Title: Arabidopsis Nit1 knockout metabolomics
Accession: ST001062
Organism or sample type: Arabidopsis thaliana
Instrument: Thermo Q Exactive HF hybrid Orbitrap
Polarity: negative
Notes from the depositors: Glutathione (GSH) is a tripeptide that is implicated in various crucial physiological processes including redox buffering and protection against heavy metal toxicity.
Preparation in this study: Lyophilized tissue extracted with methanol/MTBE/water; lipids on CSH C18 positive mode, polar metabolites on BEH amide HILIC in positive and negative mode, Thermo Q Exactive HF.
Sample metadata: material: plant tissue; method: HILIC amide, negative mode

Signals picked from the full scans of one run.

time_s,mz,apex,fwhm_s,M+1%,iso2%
392,161.045,2.6e6,14,-,-
392,236.005,2.0e6,15,7,-
392,112.984,3.2e5,17,-,-
392,392.104,2.9e5,2,40,-
392,279.027,5.5e5,7,-,-
392,146.965,5.1e5,4,-,-
392,442.129,3.9e5,2,-,-
392,404.069,3.1e5,2,-,-
392,332.052,3.1e5,13,14,-
392,295.001,2.6e5,7,-,-
393,128.034,3.7e6,17,-,-
393,247.072,1.9e6,2,12,-
393,133.050,1.3e6,17,-,-
393,343.067,6.2e5,2,17,-
393,310.068,5.3e5,2,13,-
393,285.062,4.1e6,4,14,-
393,187.860,1.2e6,7,-,-
393,189.857,6.5e5,7,-,-
393,414.116,3.5e5,2,-,-
393,546.177,2.8e5,2,-,-
394,255.822,2.6e6,3,-,-
394,257.819,2.6e6,3,-,-
394,96.959,1.1e6,1,-,-
394,259.816,7.7e5,3,-,-
394,181.837,3.1e5,2,-,-
394,174.839,2.8e5,1,-,-
394,172.842,2.8e5,2,-,-
395,205.839,1.2e6,2,-,-
395,153.868,1.1e6,4,-,-
395,207.836,9.3e5,2,-,-
395,215.868,4.4e5,2,-,-
395,179.840,4.1e5,2,-,-
395,125.872,3.6e5,2,-,-
395,209.833,3.3e5,2,-,-
395,310.034,2.7e5,2,-,-
395,96.959,1.2e6,2,-,-
395,572.061,5.3e5,2,-,-
396,123.026,7.9e5,3,-,-
396,256.046,4.1e5,3,-,-
396,123.029,4.0e5,3,-,-
